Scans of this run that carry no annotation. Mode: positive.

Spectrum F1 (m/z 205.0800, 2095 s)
- pic 78.994 intensité 1
- pic 95.106 intensité 4
- pic 104.112 intensité 1
- pic 109.146 intensité 56
- pic 121.111 intensité 42
- pic 135.176 intensité 100
- pic 146.171 intensité 2
- pic 147.164 intensité 12
- pic 148.129 intensité 11
- pic 163.169 intensité 43
- pic 163.980 intensité 7
- pic 169.170 intensité 8
- pic 187.234 intensité 43
- pic 191.810 intensité 1

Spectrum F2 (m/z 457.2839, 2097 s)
- pic 233.210 intensité 3
- pic 331.311 intensité 9
- pic 335.402 intensité 4
- pic 371.414 intensité 3
- pic 385.469 intensité 2
- pic 393.406 intensité 4
- pic 397.268 intensité 7
- pic 399.469 intensité 6
- pic 401.379 intensité 100
- pic 402.285 intensité 3
- pic 421.497 intensité 3
- pic 425.490 intensité 6
- pic 428.769 intensité 3
- pic 440.464 intensité 14

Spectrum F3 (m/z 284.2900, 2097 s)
- pic 133.156 intensité 13
- pic 149.014 intensité 12
- pic 151.138 intensité 20
- pic 167.193 intensité 13
- pic 186.218 intensité 17
- pic 200.158 intensité 18
- pic 202.216 intensité 35
- pic 208.973 intensité 12
- pic 225.223 intensité 13
- pic 239.295 intensité 18
- pic 242.240 intensité 19
- pic 254.842 intensité 12
- pic 267.269 intensité 100
- pic 268.132 intensité 12

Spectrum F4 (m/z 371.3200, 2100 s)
- pic 111.144 intensité 7
- pic 129.136 intensité 32
- pic 135.126 intensité 2
- pic 147.166 intensité 29
- pic 203.222 intensité 4
- pic 241.296 intensité 31
- pic 245.104 intensité 2
- pic 259.314 intensité 100
- pic 315.682 intensité 2
- pic 329.370 intensité 36
- pic 330.217 intensité 2
- pic 343.680 intensité 2
- pic 352.686 intensité 8
- pic 355.311 intensité 6

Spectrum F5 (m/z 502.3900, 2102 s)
- pic 265.287 intensité 1
- pic 359.440 intensité 1
- pic 446.489 intensité 2
- pic 467.570 intensité 1
- pic 483.851 intensité 3
- pic 484.878 intensité 12
- pic 485.538 intensité 100
- pic 486.356 intensité 3

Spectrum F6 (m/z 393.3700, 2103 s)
- pic 95.126 intensité 5
- pic 109.079 intensité 11
- pic 113.062 intensité 5
- pic 123.150 intensité 10
- pic 137.140 intensité 9
- pic 149.109 intensité 9
- pic 151.137 intensité 10
- pic 165.209 intensité 7
- pic 179.210 intensité 5
- pic 281.289 intensité 14
- pic 309.350 intensité 6
- pic 337.404 intensité 12
- pic 376.381 intensité 100
- pic 377.229 intensité 5

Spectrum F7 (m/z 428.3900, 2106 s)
- pic 111.091 intensité 5
- pic 188.229 intensité 4
- pic 269.316 intensité 6
- pic 270.335 intensité 8
- pic 298.361 intensité 4
- pic 301.339 intensité 7
- pic 319.040 intensité 10
- pic 341.193 intensité 26
- pic 382.299 intensité 15
- pic 383.389 intensité 16
- pic 387.429 intensité 4
- pic 409.720 intensité 12
- pic 411.499 intensité 100
- pic 412.423 intensité 4

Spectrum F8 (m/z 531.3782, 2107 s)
- pic 419.247 intensité 10
- pic 433.411 intensité 2
- pic 445.537 intensité 2
- pic 471.464 intensité 5
- pic 475.360 intensité 100
- pic 476.207 intensité 4
- pic 486.589 intensité 3
- pic 487.574 intensité 3
- pic 489.434 intensité 5
- pic 495.459 intensité 5
- pic 496.439 intensité 2
- pic 512.579 intensité 8
- pic 513.571 intensité 56
- pic 514.449 intensité 3

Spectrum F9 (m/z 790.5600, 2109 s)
- pic 184.162 intensité 7
- pic 344.382 intensité 1
- pic 605.757 intensité 100
- pic 606.395 intensité 5
- pic 607.216 intensité 1
- pic 676.862 intensité 1
- pic 677.805 intensité 2
- pic 678.717 intensité 2
- pic 732.774 intensité 1
- pic 754.861 intensité 1
- pic 756.803 intensité 13
- pic 771.966 intensité 2
- pic 772.784 intensité 33
- pic 773.675 intensité 4

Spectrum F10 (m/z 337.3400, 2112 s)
- pic 83.105 intensité 42
- pic 111.115 intensité 63
- pic 123.143 intensité 46
- pic 137.139 intensité 55
- pic 139.100 intensité 22
- pic 141.078 intensité 10
- pic 151.175 intensité 100
- pic 153.189 intensité 17
- pic 163.197 intensité 10

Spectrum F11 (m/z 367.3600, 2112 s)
- pic 137.146 intensité 35
- pic 139.164 intensité 50
- pic 199.255 intensité 33
- pic 225.192 intensité 67
- pic 285.170 intensité 31
- pic 298.317 intensité 46
- pic 308.759 intensité 33
- pic 324.747 intensité 55
- pic 339.408 intensité 100
- pic 340.318 intensité 30
- pic 347.821 intensité 43

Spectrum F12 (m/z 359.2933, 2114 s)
- pic 135.092 intensité 16
- pic 149.128 intensité 51
- pic 191.193 intensité 58
- pic 201.122 intensité 15
- pic 205.186 intensité 16
- pic 215.208 intensité 95
- pic 217.213 intensité 17
- pic 219.175 intensité 13
- pic 233.268 intensité 62
- pic 247.297 intensité 26
- pic 275.318 intensité 18
- pic 303.356 intensité 24
- pic 340.408 intensité 22
- pic 341.418 intensité 100

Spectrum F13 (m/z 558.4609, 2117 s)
- pic 304.363 intensité 2
- pic 445.523 intensité 1
- pic 495.581 intensité 2
- pic 502.512 intensité 7
- pic 503.250 intensité 1
- pic 513.610 intensité 1
- pic 522.722 intensité 1
- pic 523.638 intensité 1
- pic 539.690 intensité 3
- pic 540.688 intensité 100
- pic 541.628 intensité 11

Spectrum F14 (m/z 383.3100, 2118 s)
- pic 95.121 intensité 83
- pic 97.135 intensité 100
- pic 99.105 intensité 18
- pic 109.146 intensité 68
- pic 116.128 intensité 75
- pic 117.116 intensité 14
- pic 123.166 intensité 57
- pic 137.105 intensité 54
- pic 151.132 intensité 38
- pic 153.191 intensité 15
- pic 250.030 intensité 11
- pic 327.295 intensité 29
- pic 348.398 intensité 14
- pic 366.420 intensité 29

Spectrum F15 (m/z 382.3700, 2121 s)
- pic 111.139 intensité 8
- pic 116.100 intensité 100
- pic 130.175 intensité 7
- pic 165.156 intensité 5
- pic 183.178 intensité 3
- pic 193.239 intensité 3
- pic 285.232 intensité 3
- pic 297.087 intensité 3
- pic 323.401 intensité 54
- pic 335.814 intensité 3
- pic 348.650 intensité 4
- pic 350.370 intensité 13
- pic 354.424 intensité 65
- pic 365.441 intensité 48

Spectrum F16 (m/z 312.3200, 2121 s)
- pic 95.085 intensité 31
- pic 97.101 intensité 80
- pic 100.076 intensité 35
- pic 111.117 intensité 51
- pic 284.295 intensité 42
- pic 294.315 intensité 100

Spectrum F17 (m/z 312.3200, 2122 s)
- pic 111.261 intensité 5
- pic 182.297 intensité 5
- pic 192.384 intensité 4
- pic 228.384 intensité 10
- pic 240.490 intensité 13
- pic 241.728 intensité 4
- pic 256.381 intensité 8
- pic 267.550 intensité 5
- pic 268.469 intensité 6
- pic 270.381 intensité 7
- pic 276.565 intensité 17
- pic 284.431 intensité 13
- pic 294.418 intensité 100
- pic 295.431 intensité 11

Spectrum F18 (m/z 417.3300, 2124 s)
- pic 132.120 intensité 49
- pic 149.180 intensité 73
- pic 167.107 intensité 37
- pic 189.155 intensité 29
- pic 193.192 intensité 39
- pic 207.263 intensité 55
- pic 217.250 intensité 31
- pic 221.188 intensité 57
- pic 229.289 intensité 76
- pic 235.286 intensité 68
- pic 277.310 intensité 100
- pic 305.374 intensité 67
- pic 398.700 intensité 53
- pic 400.464 intensité 79

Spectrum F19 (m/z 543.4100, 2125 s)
- pic 431.486 intensité 51
- pic 457.541 intensité 8
- pic 469.503 intensité 8
- pic 483.465 intensité 11
- pic 485.566 intensité 19
- pic 487.417 intensité 74
- pic 497.562 intensité 6
- pic 499.589 intensité 6
- pic 500.595 intensité 37
- pic 507.666 intensité 7
- pic 508.507 intensité 8
- pic 524.755 intensité 24
- pic 525.636 intensité 100
- pic 526.530 intensité 25

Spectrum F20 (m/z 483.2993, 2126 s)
- pic 423.460 intensité 3
- pic 427.386 intensité 100
- pic 428.050 intensité 7
- pic 447.536 intensité 1
- pic 465.559 intensité 10
- pic 466.511 intensité 2

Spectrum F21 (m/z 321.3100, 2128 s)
- pic 109.110 intensité 10
- pic 111.128 intensité 17
- pic 121.164 intensité 7
- pic 125.148 intensité 10
- pic 137.172 intensité 10
- pic 149.195 intensité 8
- pic 153.164 intensité 7
- pic 193.208 intensité 7
- pic 225.265 intensité 16
- pic 237.259 intensité 6
- pic 263.283 intensité 5
- pic 265.330 intensité 8
- pic 293.296 intensité 8
- pic 303.378 intensité 100

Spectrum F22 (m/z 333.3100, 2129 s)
- pic 97.027 intensité 33
- pic 109.118 intensité 38
- pic 111.140 intensité 55
- pic 133.154 intensité 9
- pic 137.084 intensité 43
- pic 163.204 intensité 48
- pic 163.942 intensité 11
- pic 193.233 intensité 45
- pic 207.221 intensité 100
- pic 208.098 intensité 12
- pic 261.319 intensité 26
- pic 316.347 intensité 49

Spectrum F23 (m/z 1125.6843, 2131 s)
- pic 350.198 intensité 29
- pic 545.515 intensité 26
- pic 655.898 intensité 37
- pic 815.000 intensité 24
- pic 841.657 intensité 25
- pic 853.830 intensité 30
- pic 892.448 intensité 34
- pic 901.985 intensité 54
- pic 975.743 intensité 36
- pic 1014.044 intensité 46
- pic 1040.788 intensité 35
- pic 1065.747 intensité 52
- pic 1107.965 intensité 100
- pic 1109.017 intensité 35

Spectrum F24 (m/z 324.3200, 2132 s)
- pic 135.111 intensité 76
- pic 140.113 intensité 45
- pic 149.180 intensité 85
- pic 153.190 intensité 77
- pic 163.201 intensité 72
- pic 191.228 intensité 45
- pic 209.248 intensité 74
- pic 242.256 intensité 61
- pic 266.333 intensité 61
- pic 279.289 intensité 100
- pic 290.307 intensité 86
- pic 309.340 intensité 57

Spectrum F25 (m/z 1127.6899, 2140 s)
- pic 775.678 intensité 46
- pic 781.886 intensité 70
- pic 785.025 intensité 45
- pic 801.631 intensité 49
- pic 824.703 intensité 43
- pic 869.692 intensité 55
- pic 965.839 intensité 61
- pic 990.182 intensité 55
- pic 1016.218 intensité 63
- pic 1042.975 intensité 100
- pic 1054.371 intensité 44
- pic 1068.210 intensité 68
- pic 1110.032 intensité 66
- pic 1111.376 intensité 52

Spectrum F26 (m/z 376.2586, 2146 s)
- pic 123.112 intensité 24
- pic 152.168 intensité 13
- pic 165.115 intensité 17
- pic 264.322 intensité 15
- pic 293.338 intensité 100
- pic 294.347 intensité 11

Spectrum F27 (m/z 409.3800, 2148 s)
- pic 109.133 intensité 6
- pic 123.094 intensité 10
- pic 125.092 intensité 6
- pic 169.196 intensité 6
- pic 171.170 intensité 5
- pic 297.262 intensité 7
- pic 335.376 intensité 14
- pic 349.330 intensité 17
- pic 350.435 intensité 7
- pic 351.426 intensité 6
- pic 353.380 intensité 61
- pic 364.451 intensité 15
- pic 391.469 intensité 100
- pic 392.437 intensité 6

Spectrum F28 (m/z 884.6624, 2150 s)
- pic 227.256 intensité 100
- pic 227.876 intensité 18
- pic 229.237 intensité 1
- pic 271.323 intensité 5
- pic 359.372 intensité 6
- pic 403.390 intensité 1
- pic 624.713 intensité 1
- pic 641.719 intensité 1
- pic 867.037 intensité 2
- pic 867.904 intensité 7

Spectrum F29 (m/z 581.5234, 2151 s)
- pic 354.401 intensité 14
- pic 493.559 intensité 25
- pic 496.522 intensité 14
- pic 507.589 intensité 14
- pic 521.574 intensité 28
- pic 523.569 intensité 34
- pic 525.516 intensité 57
- pic 535.639 intensité 20
- pic 536.619 intensité 16
- pic 546.725 intensité 11
- pic 549.616 intensité 10
- pic 562.792 intensité 39
- pic 563.641 intensité 100
- pic 564.623 intensité 62

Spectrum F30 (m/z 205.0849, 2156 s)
- pic 95.036 intensité 8
- pic 105.023 intensité 7
- pic 117.843 intensité 6
- pic 121.038 intensité 15
- pic 130.921 intensité 2
- pic 135.014 intensité 70
- pic 135.878 intensité 2
- pic 143.185 intensité 3
- pic 149.127 intensité 100
- pic 149.993 intensité 15
- pic 161.184 intensité 3
- pic 163.204 intensité 26
- pic 164.153 intensité 8
- pic 189.118 intensité 8

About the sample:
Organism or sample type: Homo sapiens
MS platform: LTQ Orbitrap Velos
This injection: time: 0 h; material: primary human airway epithelial cells; method: lipidomics LC-MS/MS positive mode, HSS T3 column, LTQ Orbitrap Velos; treatment: mock infection
Project: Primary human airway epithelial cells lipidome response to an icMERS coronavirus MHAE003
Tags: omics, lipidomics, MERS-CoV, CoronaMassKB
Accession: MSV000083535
